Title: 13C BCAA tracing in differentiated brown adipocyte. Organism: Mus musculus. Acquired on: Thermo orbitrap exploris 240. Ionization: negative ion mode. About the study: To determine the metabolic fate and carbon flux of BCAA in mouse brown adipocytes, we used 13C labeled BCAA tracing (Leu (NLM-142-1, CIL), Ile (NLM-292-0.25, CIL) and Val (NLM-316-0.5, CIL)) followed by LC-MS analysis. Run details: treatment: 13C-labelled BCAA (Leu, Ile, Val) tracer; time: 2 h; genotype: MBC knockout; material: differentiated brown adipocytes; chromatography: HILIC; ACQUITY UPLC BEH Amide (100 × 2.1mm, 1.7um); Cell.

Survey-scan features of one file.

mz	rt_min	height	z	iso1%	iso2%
170.0842	1.38	6.7e4	-	-	-
199.0379	1.40	8.1e5	-	-	-
115.0765	1.40	7.4e5	-	-	-
161.0455	1.40	7.1e5	-	-	-
203.9708	1.40	3.7e5	-	-	-
224.0413	1.40	3.3e5	-	-	-
160.9744	1.40	2.8e5	-	-	-
201.0348	1.40	2.7e5	-	-	-
284.1256	1.40	8.9e4	-	-	-
279.1451	1.40	8.8e4	-	-	-
112.0517	1.40	7.2e4	-	-	-
94.9251	1.40	7.1e4	-	-	-
121.0314	1.40	7.0e4	-	-	-
197.0798	1.40	6.8e4	-	-	-
147.0300	1.40	6.2e4	-	-	-
221.0667	1.41	6.1e5	-	-	-
158.9774	1.41	4.5e5	-	-	-
206.9614	1.41	4.1e5	-	-	-
179.0381	1.41	2.0e5	-	-	-
251.1138	1.41	2.0e5	-	-	-
163.0071	1.41	1.9e5	-	-	-
325.1255	1.41	8.6e4	-	-	-
207.0512	1.41	8.5e4	-	-	-
316.0360	1.41	8.4e4	-	-	-
345.1008	1.41	7.7e4	-	-	-
419.3013	1.41	7.5e4	-	-	-
381.0510	1.41	7.1e4	-	-	-
413.1815	1.41	7.0e4	-	-	-
355.0168	1.43	5.2e5	-	-	-
197.0223	1.43	4.4e5	-	-	-
205.0346	1.43	2.7e5	-	-	-
204.9244	1.43	1.2e5	-	-	-
145.0507	1.43	1.1e5	-	-	-
178.0156	1.43	1.0e5	-	-	-
357.0139	1.43	1.0e5	-	-	-
336.9892	1.43	9.3e4	-	-	-
502.8502	1.43	6.7e4	-	-	-
363.0040	1.43	6.6e4	-	-	-
351.0041	1.44	8.4e5	1	16	59
353.0196	1.44	8.0e5	-	-	-
163.0612	1.44	5.7e5	-	-	-
202.0605	1.44	4.5e5	-	-	-
417.8722	1.44	1.5e5	-	-	-
337.0239	1.44	1.3e5	-	-	-
354.9984	1.44	1.3e5	-	-	-
233.0666	1.44	1.2e5	-	-	-
282.1099	1.44	1.2e5	-	-	-
357.1551	1.44	8.5e4	-	-	-
315.0725	1.44	7.6e4	-	-	-
331.9979	1.46	6.4e5	-	-	-
71.0139	1.46	4.0e5	-	-	-
199.0192	1.46	1.5e5	-	-	-
253.0402	1.46	1.2e5	-	-	-
118.0147	1.46	1.0e5	-	-	-
292.9312	1.46	8.9e4	-	-	-
190.9336	1.46	8.1e4	-	-	-
101.0244	1.47	6.5e5	-	-	-
119.0351	1.47	3.5e5	-	-	-
209.0669	1.47	1.5e5	-	-	-
209.0126	1.47	1.4e5	-	-	-
457.3031	1.47	1.3e5	-	-	-
263.1031	1.47	1.0e5	-	-	-
545.9359	1.47	7.2e4	-	-	-
93.0094	1.47	6.7e4	-	-	-
149.0455	1.48	9.9e4	-	-	-
245.8948	1.48	8.7e4	-	-	-
266.8785	1.48	7.9e4	-	-	-
416.9049	1.48	7.7e4	-	-	-
482.8953	1.48	7.3e4	-	-	-
205.1600	1.48	6.6e4	-	-	-
166.0591	1.48	6.5e4	-	-	-
188.9457	1.51	9.0e5	-	-	-
116.9286	1.51	8.3e5	-	-	-
151.0071	1.51	6.6e5	-	-	-
203.0742	1.51	6.0e5	-	-	-
188.9440	1.51	4.9e5	-	-	-
308.9942	1.51	4.0e5	1	11	66
188.9602	1.51	3.6e5	-	-	-
202.0888	1.51	3.0e5	-	-	-
163.0400	1.51	2.3e5	-	-	-
616.8279	1.51	1.9e5	1	30	-
235.9849	1.51	1.7e5	-	-	-
377.9083	1.51	1.1e5	-	-	-
127.0150	1.51	6.3e4	-	-	-
403.8926	1.53	5.4e5	1	14	59
207.9535	1.53	4.8e5	-	-	-
333.9951	1.53	4.2e5	-	-	-
91.0586	1.53	3.1e5	-	-	-
248.0801	1.53	1.3e5	-	-	-
80.9652	1.53	1.1e5	-	-	-
503.8411	1.53	1.1e5	-	-	-
211.0363	1.53	8.5e4	-	-	-
632.8017	1.53	7.8e4	-	-	-
289.1602	1.53	7.6e4	-	-	-
281.2489	1.53	7.5e4	-	-	-
338.9854	1.53	7.3e4	-	-	-
418.8633	1.54	6.2e5	-	-	-
190.9440	1.54	5.7e5	-	-	-
202.0929	1.54	2.7e5	-	-	-
188.9640	1.54	2.2e5	-	-	-
118.0502	1.54	1.8e5	-	-	-
188.9385	1.54	1.7e5	-	-	-
193.0257	1.54	1.6e5	-	-	-
358.9066	1.54	1.3e5	-	-	-
116.0354	1.54	1.2e5	-	-	-
202.1166	1.54	9.5e4	-	-	-
202.0441	1.54	8.3e4	-	-	-
352.9924	1.54	6.9e4	-	-	-
330.9637	1.54	6.2e4	-	-	-
202.0667	1.56	2.4e5	-	-	-
179.0381	1.56	1.5e5	-	-	-
121.0632	1.56	1.4e5	-	-	-
296.9942	1.56	1.4e5	-	-	-
338.9093	1.56	1.3e5	-	-	-
289.9802	1.56	1.2e5	-	-	-
194.9498	1.56	8.3e4	-	-	-
439.0567	1.56	7.8e4	-	-	-
462.8452	1.56	7.2e4	-	-	-
407.8864	1.56	7.2e4	-	-	-
158.0612	1.56	6.9e4	-	-	-
390.8534	1.56	6.8e4	-	-	-
366.9804	1.56	6.1e4	-	-	-
122.0611	1.57	3.4e5	-	-	-
158.9391	1.57	2.7e5	-	-	-
614.8304	1.57	2.3e5	1	36	-
288.9337	1.57	1.3e5	-	-	-
418.1200	1.57	1.1e5	-	-	-
489.8643	1.57	1.0e5	-	-	-
134.0472	1.57	7.5e4	-	-	-
121.0314	1.57	6.1e4	-	-	-
420.8603	1.59	3.3e5	1	21	-
247.9176	1.59	1.3e5	-	-	-
612.8336	1.59	1.2e5	-	-	-
347.9711	1.59	1.2e5	-	-	-
618.8246	1.59	1.0e5	-	-	-
135.9210	1.59	9.8e4	-	-	-
212.0749	1.59	9.1e4	-	-	-
165.0768	1.59	8.2e4	-	-	-
285.1822	1.60	5.5e5	1	15	-
316.9214	1.60	3.8e5	-	-	-
406.8834	1.60	3.6e5	-	-	-
192.9528	1.60	3.4e5	-	-	-
382.0100	1.60	1.7e5	-	-	-
485.8701	1.60	1.4e5	1	46	-
149.9593	1.60	9.0e4	-	-	-
327.0047	1.60	8.8e4	-	-	-
335.9922	1.60	8.5e4	-	-	-
329.0017	1.60	7.7e4	-	-	-
190.9429	1.62	7.3e5	-	-	-
288.1567	1.62	5.3e5	-	-	-
164.0214	1.62	3.9e5	-	-	-
381.9106	1.62	3.6e5	1	17	42
277.9235	1.62	2.7e5	-	-	-
182.9887	1.62	2.1e5	-	-	-
202.0271	1.62	1.6e5	-	-	-
263.1347	1.62	1.4e5	-	-	-
365.9967	1.62	1.3e5	-	-	-
202.0472	1.62	1.2e5	-	-	-
379.9943	1.62	1.1e5	-	-	-
113.9914	1.62	1.1e5	-	-	-
384.0070	1.62	1.1e5	-	-	-
202.1083	1.62	8.9e4	-	-	-
118.0147	1.62	8.4e4	-	-	-
415.1196	1.63	7.5e5	1	25	57
289.9031	1.63	4.6e5	-	-	-
291.9004	1.63	2.8e5	-	-	-
323.9865	1.63	2.2e5	-	-	-
630.8046	1.63	1.4e5	-	-	-
363.9994	1.63	1.3e5	-	-	-
202.0987	1.63	1.2e5	-	-	-
298.9913	1.63	1.1e5	-	-	-
296.9756	1.63	1.0e5	-	-	-
291.9776	1.63	1.0e5	-	-	-
422.8576	1.63	9.4e4	-	-	-
180.0302	1.63	8.4e4	-	-	-
334.9169	1.63	7.8e4	-	-	-
328.9783	1.63	7.3e4	-	-	-
419.1135	1.63	7.0e4	-	-	-
245.8949	1.63	6.9e4	-	-	-
203.0742	1.64	6.0e5	-	-	-
255.9746	1.64	5.7e5	-	-	-
190.9576	1.64	4.3e5	-	-	-
351.9992	1.64	3.7e5	-	-	-
261.1377	1.64	3.4e5	-	-	-
366.0150	1.64	3.1e5	-	-	-
149.0455	1.64	2.0e5	-	-	-
340.9517	1.64	1.8e5	-	-	-
382.9372	1.64	1.8e5	-	-	-
244.8974	1.64	1.5e5	-	-	-
364.9832	1.64	1.4e5	-	-	-
419.8667	1.64	1.2e5	-	-	-
384.9344	1.64	1.1e5	-	-	-
294.9783	1.64	1.0e5	-	-	-
298.1048	1.64	1.0e5	-	-	-
271.9487	1.64	8.9e4	-	-	-
349.9686	1.64	8.8e4	-	-	-
425.9296	1.64	8.3e4	-	-	-
356.9256	1.64	8.1e4	-	-	-
338.0416	1.64	7.8e4	-	-	-
370.0090	1.64	7.7e4	-	-	-
326.9812	1.64	7.0e4	-	-	-
345.1008	1.64	6.5e4	-	-	-
592.8362	1.64	6.5e4	-	-	-
401.8955	1.66	4.1e5	1	22	-
368.0118	1.66	1.7e5	-	-	-
487.8671	1.66	1.7e5	-	-	-
101.0608	1.66	1.6e5	-	-	-
336.9128	1.66	1.4e5	-	-	-
201.0585	1.66	1.1e5	-	-	-
168.9994	1.66	9.4e4	-	-	-
251.0060	1.66	8.2e4	-	-	-
85.9996	1.66	7.6e4	-	-	-
285.9434	1.66	7.0e4	-	-	-
270.9502	1.66	6.9e4	-	-	-
717.4723	1.66	6.8e4	-	-	-
168.0070	1.66	6.6e4	-	-	-
458.8510	1.66	6.3e4	-	-	-
178.0158	1.66	6.2e4	-	-	-
202.0869	1.67	5.5e5	-	-	-
416.8661	1.67	4.4e5	-	-	-
321.9894	1.67	3.7e5	-	-	-
192.9542	1.67	3.5e5	-	-	-
202.0904	1.67	2.2e5	-	-	-
323.0097	1.67	1.6e5	-	-	-
84.0091	1.67	1.4e5	-	-	-
325.0069	1.67	1.4e5	-	-	-
99.0087	1.67	1.1e5	-	-	-
221.0667	1.67	9.2e4	-	-	-
341.0405	1.67	7.9e4	-	-	-
202.1041	1.67	7.5e4	-	-	-
112.0517	1.67	7.5e4	-	-	-
190.9548	1.69	7.7e5	-	-	-
188.9586	1.69	6.8e5	-	-	-
203.0875	1.69	2.9e5	-	-	-
353.9964	1.69	2.6e5	-	-	-
370.9934	1.69	2.2e5	-	-	-
273.9552	1.69	1.8e5	-	-	-
225.0367	1.69	1.6e5	-	-	-
188.9635	1.69	1.3e5	-	-	-
207.0048	1.69	1.0e5	-	-	-
360.9034	1.69	9.2e4	-	-	-
137.9867	1.69	8.6e4	-	-	-
253.0315	1.69	8.5e4	-	-	-
381.9913	1.69	8.3e4	-	-	-
292.1404	1.69	8.3e4	-	-	-
484.8926	1.69	7.6e4	-	-	-
132.0303	1.69	7.0e4	-	-	-
97.0043	1.69	6.9e4	-	-	-
501.8439	1.69	6.6e4	-	-	-
113.0245	1.70	4.6e5	-	-	-
190.9441	1.70	4.3e5	-	-	-
288.9260	1.70	1.7e5	-	-	-
198.0174	1.70	1.6e5	-	-	-
354.9544	1.70	6.7e4	-	-	-
124.9841	1.72	1.9e5	-	-	-
157.0143	1.72	9.4e4	-	-	-
316.0360	1.72	7.4e4	-	-	-
202.9676	1.72	6.4e4	-	-	-
121.0314	1.72	6.3e4	-	-	-
202.0738	1.73	2.7e5	-	-	-
167.9972	1.73	7.7e4	-	-	-
227.0330	1.73	7.5e4	-	-	-
193.0718	1.75	6.4e5	1	9	-
179.0381	1.75	2.1e5	-	-	-
352.9574	1.75	1.1e5	-	-	-
169.0273	1.75	8.3e4	-	-	-
179.0562	1.76	2.6e5	-	-	-
254.0519	1.76	8.1e4	-	-	-
259.0937	1.76	6.5e4	-	-	-
125.0608	1.76	6.1e4	-	-	-
149.0456	1.77	5.4e5	-	-	-
175.0183	1.77	4.8e5	-	-	-
191.0561	1.79	6.4e4	-	-	-
149.0608	1.80	8.1e4	-	-	-
163.0183	1.83	2.9e5	-	-	-
211.0362	1.83	9.4e4	-	-	-
109.0408	1.86	1.2e5	-	-	-
306.1561	1.86	9.6e4	-	-	-
278.1247	1.87	1.3e5	-	-	-
179.0348	1.87	1.1e5	-	-	-
99.0086	1.87	8.8e4	-	-	-
298.0783	1.88	7.1e4	-	-	-
247.0589	1.91	2.1e5	-	-	-
343.1030	1.91	1.4e5	-	-	-
203.0326	1.93	6.4e4	-	-	-
304.0789	1.94	5.3e5	1	13	-
143.9915	1.94	3.4e5	-	-	-
240.0362	1.94	3.0e5	-	-	-
92.9280	1.94	9.6e4	-	-	-
309.1557	1.94	6.7e4	-	-	-
134.0472	1.95	3.6e5	-	-	-
270.0832	1.95	3.1e5	-	-	-
359.0776	1.95	2.9e5	1	13	-
116.9725	1.95	2.7e5	-	-	-
118.9696	1.95	9.2e4	-	-	-
243.0642	1.97	9.2e5	1	7	33
277.0598	1.97	6.2e5	1	9	27
332.0593	1.97	6.2e5	1	9	33
169.0273	1.97	1.8e5	-	-	-
257.0798	1.97	1.7e5	-	-	-
226.0126	1.97	1.1e5	-	-	-
285.0749	1.97	9.3e4	-	-	-
208.9346	1.97	7.6e4	-	-	-
295.1037	1.97	7.0e4	-	-	-
306.1309	1.97	6.6e4	-	-	-
299.0775	1.97	6.2e4	-	-	-
183.1027	1.98	6.9e5	-	-	-
171.1027	1.98	5.3e5	-	-	-
256.9613	1.98	3.6e5	-	-	-
233.9243	1.98	3.0e5	-	-	-
184.0382	1.98	1.4e5	-	-	-
249.0982	1.98	1.3e5	-	-	-
292.8916	1.98	1.2e5	-	-	-
195.0140	1.98	1.2e5	-	-	-
147.0122	1.98	1.1e5	-	-	-
251.1138	1.98	9.3e4	-	-	-
178.0508	1.98	9.3e4	-	-	-
311.9018	1.98	8.5e4	-	-	-
143.1078	1.98	6.7e4	-	-	-
99.0452	1.98	6.2e4	-	-	-
196.9944	1.99	8.3e5	-	-	-
173.9575	1.99	7.9e5	1	15	-
202.0832	1.99	6.5e5	-	-	-
134.0473	1.99	5.9e5	-	-	-
296.0825	1.99	5.8e5	1	10	-
174.9548	1.99	5.2e5	-	-	-
202.0861	1.99	4.9e5	-	-	-
177.0769	1.99	4.5e5	-	-	-
228.9842	1.99	4.0e5	-	-	-
270.9949	1.99	4.0e5	-	-	-
309.1194	1.99	3.6e5	1	12	-
374.8943	1.99	3.3e5	1	20	-
310.9023	1.99	3.0e5	-	-	-
314.9848	1.99	2.9e5	-	-	-
187.1340	1.99	2.2e5	-	-	-
234.9215	1.99	2.1e5	-	-	-
211.9732	1.99	1.8e5	-	-	-
213.0882	1.99	1.7e5	-	-	-
434.0263	1.99	1.5e5	-	-	-
233.9788	1.99	1.4e5	-	-	-
212.9706	1.99	1.4e5	-	-	-
237.0981	1.99	1.4e5	-	-	-
293.9456	1.99	1.2e5	-	-	-
181.0871	1.99	1.2e5	-	-	-
305.1720	1.99	1.0e5	-	-	-
199.1340	1.99	9.4e4	-	-	-
202.0931	1.99	9.3e4	-	-	-
330.9565	1.99	9.3e4	-	-	-
234.9760	1.99	9.3e4	-	-	-
125.0357	1.99	8.8e4	-	-	-
213.1498	1.99	8.4e4	-	-	-
257.0155	1.99	8.3e4	-	-	-
169.0871	1.99	8.1e4	-	-	-
389.0908	1.99	7.0e4	-	-	-
207.1029	1.99	6.9e4	-	-	-
228.2050	1.99	6.4e4	-	-	-
154.9906	2.01	6.6e5	1	9	34
221.0667	2.01	5.6e5	1	10	-
164.0353	2.01	5.2e5	-	-	-
161.0026	2.01	5.2e5	-	-	-
202.0724	2.01	5.0e5	-	-	-
193.0175	2.01	3.9e5	-	-	-
168.0666	2.01	3.8e5	-	-	-
191.0019	2.01	2.2e5	-	-	-
474.1301	2.01	1.8e5	-	-	-
315.9273	2.01	1.7e5	-	-	-
237.0073	2.01	1.6e5	-	-	-
392.9049	2.01	1.6e5	-	-	-
374.9486	2.01	1.5e5	-	-	-
167.0351	2.01	1.3e5	-	-	-
162.0772	2.01	1.2e5	-	-	-
316.9251	2.01	1.2e5	-	-	-
100.0040	2.01	1.1e5	-	-	-
276.9431	2.01	1.1e5	-	-	-
218.9966	2.01	7.9e4	-	-	-
262.0935	2.01	7.8e4	-	-	-
265.0931	2.01	6.1e4	-	-	-
222.0983	2.01	6.1e4	-	-	-
85.0295	2.02	6.0e5	-	-	-
325.1846	2.02	5.3e5	1	21	11
165.0669	2.02	5.2e5	-	-	-
175.0248	2.02	5.0e5	-	-	-
311.1689	2.02	4.7e5	1	28	-
249.1134	2.02	4.6e5	1	12	-
355.0878	2.02	4.6e5	-	-	-
151.0644	2.02	3.9e5	1	15	-
151.0572	2.02	3.8e5	-	-	-
375.3113	2.02	2.7e5	-	-	-
281.2488	2.02	2.6e5	1	22	-
78.9189	2.02	2.5e5	-	-	-
288.9511	2.02	2.2e5	-	-	-
197.0569	2.02	2.2e5	-	-	-
80.9168	2.02	2.2e5	-	-	-
434.2659	2.02	1.9e5	-	-	-
199.9782	2.02	1.8e5	-	-	-
159.0662	2.02	1.8e5	-	-	-
339.1995	2.02	1.7e5	-	-	-
340.1069	2.02	1.6e5	-	-	-
255.9607	2.02	1.6e5	-	-	-
265.1083	2.02	1.5e5	-	-	-
